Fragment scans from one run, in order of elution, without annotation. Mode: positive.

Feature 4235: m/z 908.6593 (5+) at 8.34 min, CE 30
strong (>30%): 1206.1302 1205.6464 1206.6351
medium (5-30%): 804.4336 1712.8574 1079.0439 1207.1202 856.9700 1079.5485 699.3738

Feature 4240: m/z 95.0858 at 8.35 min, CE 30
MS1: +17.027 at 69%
strong (>30%): 95.0863 67.0552
medium (5-30%): 53.0394 55.0552

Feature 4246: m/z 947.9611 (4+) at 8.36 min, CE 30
strong (>30%): 316.1154 387.1526
medium (5-30%): 288.1176 1272.5459 317.1144 301.1512 1014.4471 1102.5442 1371.6393 943.4255

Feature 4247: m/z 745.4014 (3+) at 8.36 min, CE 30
strong (>30%): 200.1042 201.0877 778.3774 183.1500 803.4330 218.1137 853.4859 753.9029 865.3972 909.9900

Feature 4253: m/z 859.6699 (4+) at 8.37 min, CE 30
strong (>30%): 316.1153 387.1531
medium (5-30%): 1246.5712 1018.4523 984.4919 1117.5278 661.2885 1247.5687 919.3833 288.1179

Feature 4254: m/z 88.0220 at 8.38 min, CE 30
strong (>30%): 70.0657
medium (5-30%): 72.9988 69.0707 56.0502

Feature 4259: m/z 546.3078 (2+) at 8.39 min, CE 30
strong (>30%): 86.0971 157.1337
medium (5-30%): 185.1285 129.1024 315.1268 204.1348 478.1952 794.4102 136.0758 244.0938

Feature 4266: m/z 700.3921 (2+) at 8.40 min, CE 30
strong (>30%): 794.4758 143.1175 191.1034 101.0719 893.5287 695.4090 171.1133 284.1246 230.1149 894.5428

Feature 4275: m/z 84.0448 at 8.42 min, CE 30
strong (>30%): 84.0447
medium (5-30%): 56.0503 55.0552

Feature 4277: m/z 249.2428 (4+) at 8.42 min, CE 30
strong (>30%): 140.1440
medium (5-30%): 464.4183 576.5457 358.3448 302.2800 358.8454 141.1471 161.0967 204.1401 603.5469

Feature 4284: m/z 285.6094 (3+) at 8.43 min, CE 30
strong (>30%): 140.1441
medium (5-30%): 464.4174 603.5483 576.5449 141.1471 465.4254 358.3430 604.5607
weak (<5%): 490.4366 577.5440

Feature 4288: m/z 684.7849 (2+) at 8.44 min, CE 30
strong (>30%): 159.0929 247.1044 244.1060 133.0617 136.0754 230.0784 279.1003
medium (5-30%): 130.0650 104.0535 213.0497

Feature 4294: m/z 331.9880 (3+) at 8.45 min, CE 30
strong (>30%): 140.1441
medium (5-30%): 715.6721 603.5497 371.8513 427.9149 716.6921 141.1471 604.5617 428.4116 98.9844

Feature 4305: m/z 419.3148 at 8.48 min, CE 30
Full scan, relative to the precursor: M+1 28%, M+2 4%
strong (>30%): 71.0863 149.0232 85.1018 57.0710

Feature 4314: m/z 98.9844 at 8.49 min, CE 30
strong (>30%): 98.9846
weak (<5%): 71.0499 83.0862 81.0707 55.0552 77.9448 70.0657

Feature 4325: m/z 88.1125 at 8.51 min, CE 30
strong (>30%): 70.0657
medium (5-30%): 72.9988
weak (<5%): 72.0453 56.0504

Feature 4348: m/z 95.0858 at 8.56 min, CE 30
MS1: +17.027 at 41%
strong (>30%): 95.0865 67.0552
medium (5-30%): 53.0394 55.0552 69.0147

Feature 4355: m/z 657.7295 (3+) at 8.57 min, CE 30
strong (>30%): 807.4922 807.9909 812.5017 799.4810 812.9824 799.9906 330.1995 199.1069 171.1137 713.4541

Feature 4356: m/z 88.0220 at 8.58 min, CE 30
strong (>30%): 70.0662
medium (5-30%): 69.0707 72.9988
weak (<5%): 56.0503

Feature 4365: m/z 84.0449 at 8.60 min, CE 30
strong (>30%): 84.0447
medium (5-30%): 56.0503 55.0553
weak (<5%): 71.9525

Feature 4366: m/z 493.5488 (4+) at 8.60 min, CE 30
strong (>30%): 807.4937 807.9945 677.9182 199.1809 713.4589 678.4207 470.3011 761.9819 812.9841 713.9653

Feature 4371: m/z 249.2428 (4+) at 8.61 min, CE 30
strong (>30%): 140.1439
medium (5-30%): 464.4182 358.3427 576.5482 302.2785 358.8471 141.1464 465.4158 204.1374 603.5469

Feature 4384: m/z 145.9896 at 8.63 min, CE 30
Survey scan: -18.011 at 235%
strong (>30%): 69.5634
medium (5-30%): 118.9683 102.0817 124.6705 116.7190 66.9797 71.8686 51.3244 100.2586 68.1650

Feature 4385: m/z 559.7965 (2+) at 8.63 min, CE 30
strong (>30%): 86.0968 189.1071 132.1019 84.0813 789.3503
medium (5-30%): 231.1713 172.0791 129.1025 217.1002 888.4335

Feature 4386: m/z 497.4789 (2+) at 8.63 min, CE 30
strong (>30%): 140.1441 854.8149
medium (5-30%): 742.6879 855.8130 497.4751 141.1471 603.5469 715.6693 629.5746 743.6855

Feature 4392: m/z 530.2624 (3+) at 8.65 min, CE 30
strong (>30%): 177.0872 136.0760 665.3395 627.7954 628.3030
medium (5-30%): 287.1510 550.3220 120.0800 753.2599 165.8539

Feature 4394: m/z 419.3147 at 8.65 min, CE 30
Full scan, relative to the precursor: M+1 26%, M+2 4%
strong (>30%): 71.0863 149.0232 85.1018 57.0709
weak (<5%): 150.0273

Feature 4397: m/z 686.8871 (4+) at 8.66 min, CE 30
strong (>30%): 770.4094 795.9551 795.4653 931.5345 759.9294 655.1220 682.8850 932.0206 695.8978 771.4036

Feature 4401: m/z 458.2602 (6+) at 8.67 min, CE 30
strong (>30%): 357.3534 253.1678 641.3638 795.4641
medium (5-30%): 512.3221 270.1916 621.6935 466.5223 696.4013 731.4133

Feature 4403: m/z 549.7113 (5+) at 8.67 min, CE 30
strong (>30%): 770.4080 795.4630 621.3521 641.3674 621.6876 795.9499 512.3197 771.4025
medium (5-30%): 696.4012 695.8961

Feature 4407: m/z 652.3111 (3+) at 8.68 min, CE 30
strong (>30%): 314.1368 663.3419 526.2717 826.9012 171.1133 187.0546 777.8663 528.2352 261.1576 286.1246

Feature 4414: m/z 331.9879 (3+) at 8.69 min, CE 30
strong (>30%): 140.1441
medium (5-30%): 603.5488 715.6726 427.9155 371.8509 141.1470 716.6913 604.5632 428.4125 98.9846

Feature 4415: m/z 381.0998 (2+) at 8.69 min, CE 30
strong (>30%): 160.0428
medium (5-30%): 298.0524 231.0441 114.0378 177.0326 217.0632 130.0508 176.0715 220.0419 235.0221

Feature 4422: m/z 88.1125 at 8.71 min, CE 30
strong (>30%): 70.0657
medium (5-30%): 72.9988

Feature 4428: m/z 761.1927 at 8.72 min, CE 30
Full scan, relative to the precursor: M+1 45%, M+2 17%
strong (>30%): 298.0531 231.0449
medium (5-30%): 177.0326 130.0496 235.0226 217.0638 176.0718 527.1193 295.0740 160.0431

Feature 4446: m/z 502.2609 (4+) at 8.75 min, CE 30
strong (>30%): 569.2617 226.1185 244.1295 560.8414 504.3007 570.2679
medium (5-30%): 215.1385 1039.2976 542.7123 213.0881

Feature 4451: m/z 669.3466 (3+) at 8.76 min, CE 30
strong (>30%): 886.3560 226.1190 244.1295 1007.5965 530.1981 213.0881 936.5415 587.4235 147.1127 773.3184

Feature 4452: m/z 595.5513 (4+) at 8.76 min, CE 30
strong (>30%): 631.9936 568.2711 562.7737 864.4664 528.2352 402.0036 668.0169 395.1437 203.1203 204.3311

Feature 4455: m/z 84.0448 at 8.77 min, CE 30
strong (>30%): 84.0447
medium (5-30%): 56.0503 55.0552
weak (<5%): 68.0254

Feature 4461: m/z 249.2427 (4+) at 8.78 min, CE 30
strong (>30%): 140.1438
medium (5-30%): 464.4200 358.3430 576.5459 302.2787 69.7552 141.1471 465.4254 358.8454 204.1401

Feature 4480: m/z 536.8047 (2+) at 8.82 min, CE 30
strong (>30%): 634.3542 183.1491 86.0969 749.3757 211.1451 862.4667 326.1691
medium (5-30%): 635.3524 438.2319 367.1958

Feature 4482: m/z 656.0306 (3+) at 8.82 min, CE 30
strong (>30%): 650.3591 771.4224 762.9180 762.4210 770.9376 208.1086 311.1379 650.6922 680.8911 650.0316

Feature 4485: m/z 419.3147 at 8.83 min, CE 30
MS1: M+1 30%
strong (>30%): 71.0863 149.0232 85.1018 57.0710

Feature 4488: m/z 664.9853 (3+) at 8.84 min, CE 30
strong (>30%): 1066.5802 1130.5741 226.1185 209.0916 570.2162 908.5085 503.2283 750.3077 201.1226 244.1295

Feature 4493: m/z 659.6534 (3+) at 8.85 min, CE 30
strong (>30%): 1114.5577 1115.5819 226.1185 956.5089 1248.6145 750.3077 1691.8076 890.1185 1228.6864 814.3930

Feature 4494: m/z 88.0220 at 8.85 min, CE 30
strong (>30%): 70.0662
medium (5-30%): 72.9987 69.0707

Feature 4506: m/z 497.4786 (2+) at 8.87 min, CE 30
strong (>30%): 140.1440 854.8169
medium (5-30%): 742.6909 855.8044 603.5469 441.4163 743.6855 715.6874 497.4856 881.8150

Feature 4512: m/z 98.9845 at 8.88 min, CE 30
strong (>30%): 98.9846
weak (<5%): 70.0662 58.0299 71.0499 79.0550 55.0552 83.0862 80.9739

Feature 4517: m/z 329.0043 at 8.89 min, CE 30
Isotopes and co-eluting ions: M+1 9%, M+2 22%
strong (>30%): 98.9845
medium (5-30%): 174.9923
weak (<5%): 75.0265

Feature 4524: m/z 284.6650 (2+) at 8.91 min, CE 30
strong (>30%): 120.0813 287.1509 421.2535
medium (5-30%): 72.0818 304.1782 166.0870 58.0660 140.1424 121.0847 422.2631

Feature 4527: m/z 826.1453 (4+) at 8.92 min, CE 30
strong (>30%): 270.1789 263.1017 762.4408 1075.5563 2880.0215 663.3579 396.2261 3029.2407 242.1481 280.1291

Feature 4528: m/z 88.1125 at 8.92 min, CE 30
strong (>30%): 70.0657
medium (5-30%): 72.9988

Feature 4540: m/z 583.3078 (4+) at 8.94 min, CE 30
strong (>30%): 716.4113 228.1350 717.4103 886.5186
medium (5-30%): 815.4741 1014.6101 171.1133 887.5298 551.9294 358.7035

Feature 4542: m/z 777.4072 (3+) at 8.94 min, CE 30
strong (>30%): 716.4102 228.1350 886.5001
medium (5-30%): 717.4169 299.1749 313.2249 1014.6100 887.5048 171.1133 815.4741

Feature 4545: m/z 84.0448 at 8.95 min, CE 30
strong (>30%): 84.0447
medium (5-30%): 56.0503 55.0552
weak (<5%): 56.9656 71.9525

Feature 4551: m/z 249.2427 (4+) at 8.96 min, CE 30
strong (>30%): 140.1438
medium (5-30%): 464.4183 358.3427 576.5513 141.1471 358.8454 161.0967 302.2798 490.4366 603.5610

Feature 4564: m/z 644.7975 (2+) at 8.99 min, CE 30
strong (>30%): 244.0933 148.0599 357.1433 219.0981 229.0823 470.2285 114.0553 246.1089
medium (5-30%): 133.0604 553.2601

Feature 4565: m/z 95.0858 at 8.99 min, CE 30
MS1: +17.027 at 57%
strong (>30%): 95.0865 67.0551
medium (5-30%): 53.0394 55.0552

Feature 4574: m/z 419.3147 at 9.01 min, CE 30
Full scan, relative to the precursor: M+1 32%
strong (>30%): 71.0864 149.0233 85.1018 57.0710

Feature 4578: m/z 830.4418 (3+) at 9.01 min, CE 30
strong (>30%): 359.1532 230.1148 358.1749 1104.6344 262.1037
medium (5-30%): 1005.5567 1462.7578 213.0881 186.1241 1463.7709

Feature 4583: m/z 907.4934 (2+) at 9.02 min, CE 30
strong (>30%): 787.4386 230.1153 358.1683 788.4398
medium (5-30%): 599.3221 670.3648 323.1725 242.1482 129.1011 486.2402

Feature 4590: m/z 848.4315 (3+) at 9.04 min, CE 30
strong (>30%): 185.1287 231.0979 276.1346
medium (5-30%): 284.1973 277.1165 823.4390 216.1355 611.3134 239.1738 203.1011

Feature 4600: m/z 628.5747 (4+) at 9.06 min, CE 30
strong (>30%): 250.1201 207.1128 244.1295 227.1020 1306.2322 234.8038 283.8704 2434.6609 2341.9165 277.3529

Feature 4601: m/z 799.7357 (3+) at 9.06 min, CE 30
strong (>30%): 276.1346 277.1165 212.1032 166.0851 187.1444 1292.7260 431.2681 1003.6345
medium (5-30%): 541.2403 870.2812

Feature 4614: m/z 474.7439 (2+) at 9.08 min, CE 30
strong (>30%): 170.0608 159.0909 86.0970 487.2396 356.1465 227.1018 132.1017
medium (5-30%): 70.0662 243.1340 129.1022

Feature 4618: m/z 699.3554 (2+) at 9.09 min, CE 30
strong (>30%): 129.1023 186.1239 591.2516 874.4458 583.3021 817.4249 235.1451 1002.5324 136.0758 574.2950

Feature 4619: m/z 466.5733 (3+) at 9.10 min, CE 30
strong (>30%): 591.2526 592.2612
medium (5-30%): 129.1024 704.3328 186.1238 581.2914 134.0452 349.1874 136.0758 331.1756

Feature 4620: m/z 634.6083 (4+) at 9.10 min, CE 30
strong (>30%): 759.4149 731.4134 366.2100 610.3254 199.1089 262.1169 887.5048 186.1239 1463.7129 788.4464

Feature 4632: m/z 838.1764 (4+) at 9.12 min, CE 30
strong (>30%): 753.0636 752.7296 753.3973 753.7214
medium (5-30%): 1094.5387 843.4275 530.2443 969.1746 1026.0159 1002.5194

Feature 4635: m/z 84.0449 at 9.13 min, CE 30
strong (>30%): 84.0447
medium (5-30%): 55.0552 56.0503
weak (<5%): 71.9525 56.9656

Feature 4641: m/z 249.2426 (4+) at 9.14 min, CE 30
strong (>30%): 140.1438
medium (5-30%): 358.3431 464.4193 302.2791 576.5462 231.0447 161.0965 204.1374 109.1014 302.7839

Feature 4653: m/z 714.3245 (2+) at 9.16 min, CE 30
strong (>30%): 120.0812 1050.4933 217.1335 245.1277 350.1747
medium (5-30%): 1007.4550 1078.4862 1094.5198 1051.4918 253.1184

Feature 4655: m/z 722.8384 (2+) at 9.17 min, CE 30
strong (>30%): 120.0812 1050.4912 217.1337 1078.4897 245.1280 350.1729 1007.4487 1051.4861 1094.5155
medium (5-30%): 1079.5016

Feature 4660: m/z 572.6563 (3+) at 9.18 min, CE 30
strong (>30%): 715.9212 665.4045 665.8932 659.3736 185.0927 716.4142 608.8410 129.1025 636.8739 766.4503

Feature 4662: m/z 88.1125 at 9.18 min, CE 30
strong (>30%): 70.0657
medium (5-30%): 72.9987
weak (<5%): 69.0707

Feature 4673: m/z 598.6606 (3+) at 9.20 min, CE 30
strong (>30%): 159.0911 170.0588 129.1025 226.1540
medium (5-30%): 152.0555 132.0803 1040.9203 591.3182 400.2208 346.3819

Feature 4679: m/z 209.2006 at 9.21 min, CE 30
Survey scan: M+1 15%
strong (>30%): 209.2007
weak (<5%): 149.0595 135.1176 167.1069 163.1110 164.1074 93.0699 116.9525 59.0498 121.1011

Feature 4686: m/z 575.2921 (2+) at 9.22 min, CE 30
strong (>30%): 207.1126 235.1073
medium (5-30%): 120.0813 129.1025 342.1293 429.1609 243.1449 226.1185 208.1143 455.2159

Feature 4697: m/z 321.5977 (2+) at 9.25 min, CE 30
strong (>30%): 160.0430
medium (5-30%): 114.0379 218.0589 179.0492 233.0588 336.1004 162.0217 217.0631 70.0179 91.0549

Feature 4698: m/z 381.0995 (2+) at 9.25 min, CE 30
strong (>30%): 160.0430
medium (5-30%): 245.0583 217.0637 298.0533 114.0379 231.0445 177.0326 174.0594 130.0497 176.0713

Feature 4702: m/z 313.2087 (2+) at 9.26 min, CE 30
strong (>30%): 89.0604 86.0969 133.0863
medium (5-30%): 177.1130 102.0680 80.0550 242.1481 124.0809 73.0295 69.9013

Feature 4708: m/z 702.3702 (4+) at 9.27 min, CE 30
strong (>30%): 354.1394 266.1600 663.0984 336.1288 239.1145 231.1714 658.6026 822.0730 482.2374 310.1153

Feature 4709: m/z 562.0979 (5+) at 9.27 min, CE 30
strong (>30%): 530.4876 354.1404 637.8352 482.2379 638.3397 336.1291 638.0797 530.6847 613.0084 783.4102

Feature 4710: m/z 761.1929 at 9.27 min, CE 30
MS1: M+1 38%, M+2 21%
strong (>30%): 298.0530 231.0446 177.0330
medium (5-30%): 130.0495 235.0222 217.0637 176.0717 295.0744 527.1213 160.0432

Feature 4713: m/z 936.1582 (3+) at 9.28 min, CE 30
strong (>30%): 354.1393 266.1591 1163.6193 336.1279 1098.0728 482.2350 822.0706 1227.6652 1163.1340 1098.5952

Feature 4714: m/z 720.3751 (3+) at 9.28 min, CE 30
strong (>30%): 311.1217 1178.6700 1179.6713
medium (5-30%): 710.3948 1150.6654 313.1516 745.9195 1151.6597 710.8992 242.1125

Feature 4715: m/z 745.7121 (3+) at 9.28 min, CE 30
strong (>30%): 295.1309 290.0991 971.0035 971.5207 403.1412 272.0888 957.5120 385.1364 957.0118 935.4786

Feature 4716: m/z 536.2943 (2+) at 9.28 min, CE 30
strong (>30%): 86.0969 327.7098 447.7457 110.0720 398.2093 378.1401 132.1017 396.1515
medium (5-30%): 231.1713 448.2499

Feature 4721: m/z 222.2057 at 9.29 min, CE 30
strong (>30%): 177.1267 103.0759 149.0233 71.0840 178.1236 58.0660 119.0496 176.1426 204.1401 159.1177

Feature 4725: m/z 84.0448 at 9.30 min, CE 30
strong (>30%): 84.0447
medium (5-30%): 55.0552 56.0503
weak (<5%): 53.0394 71.9525 67.0552

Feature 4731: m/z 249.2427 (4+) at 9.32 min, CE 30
strong (>30%): 140.1440
medium (5-30%): 464.4183 358.3421 302.2807 69.8493 576.5418 161.0967 358.8454 204.1374 141.1471

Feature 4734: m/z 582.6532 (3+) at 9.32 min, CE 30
strong (>30%): 751.3967 751.8858 737.3934 737.8906 638.3328 624.3484 738.4048 602.8303
medium (5-30%): 132.1019 752.3978

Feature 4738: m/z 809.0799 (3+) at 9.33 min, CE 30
strong (>30%): 276.1335 277.1157 199.1810 917.5529 804.4739 212.1033 445.2833 216.0967
medium (5-30%): 231.1146 1030.6448

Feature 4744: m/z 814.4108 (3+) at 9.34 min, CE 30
strong (>30%): 276.1346 277.1151 917.5618 216.0964 212.1032 1030.6449 199.1809 474.3217 804.4771 445.2853

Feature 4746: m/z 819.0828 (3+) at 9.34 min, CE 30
strong (>30%): 277.1208 276.1346 1802.7821 710.3781 693.3957 557.5179 231.1246 459.2682 170.8418

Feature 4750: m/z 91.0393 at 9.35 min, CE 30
strong (>30%): 72.0818 59.0309 73.0463
medium (5-30%): 77.0410 65.0395 58.0341 70.0657 76.0451 61.9600
weak (<5%): 68.8860

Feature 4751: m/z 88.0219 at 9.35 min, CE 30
strong (>30%): 70.0657
medium (5-30%): 72.9988 69.0707
weak (<5%): 56.0504

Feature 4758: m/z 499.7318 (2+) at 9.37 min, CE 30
strong (>30%): 136.0759 86.0971 132.1019 120.0813 159.0777 141.0660 87.0559 187.0717
medium (5-30%): 84.0447 101.0719

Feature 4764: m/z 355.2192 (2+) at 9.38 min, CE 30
strong (>30%): 261.0213 89.0604 133.0863 72.0818
medium (5-30%): 129.1024 87.0452 69.0341 99.0443 155.0712 111.0444

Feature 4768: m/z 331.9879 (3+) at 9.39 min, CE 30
strong (>30%): 140.1441
medium (5-30%): 603.5502 715.6760 371.8514 427.9083 428.4113 98.9846 141.1471 716.6902 604.5635

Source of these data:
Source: Homo sapiens
MS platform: Agilent 6545 QTOF
Material: breast cancer cells
Genotype: control (empty vector)
Extract: 80% methanol
Strain: MDA-MB-231
This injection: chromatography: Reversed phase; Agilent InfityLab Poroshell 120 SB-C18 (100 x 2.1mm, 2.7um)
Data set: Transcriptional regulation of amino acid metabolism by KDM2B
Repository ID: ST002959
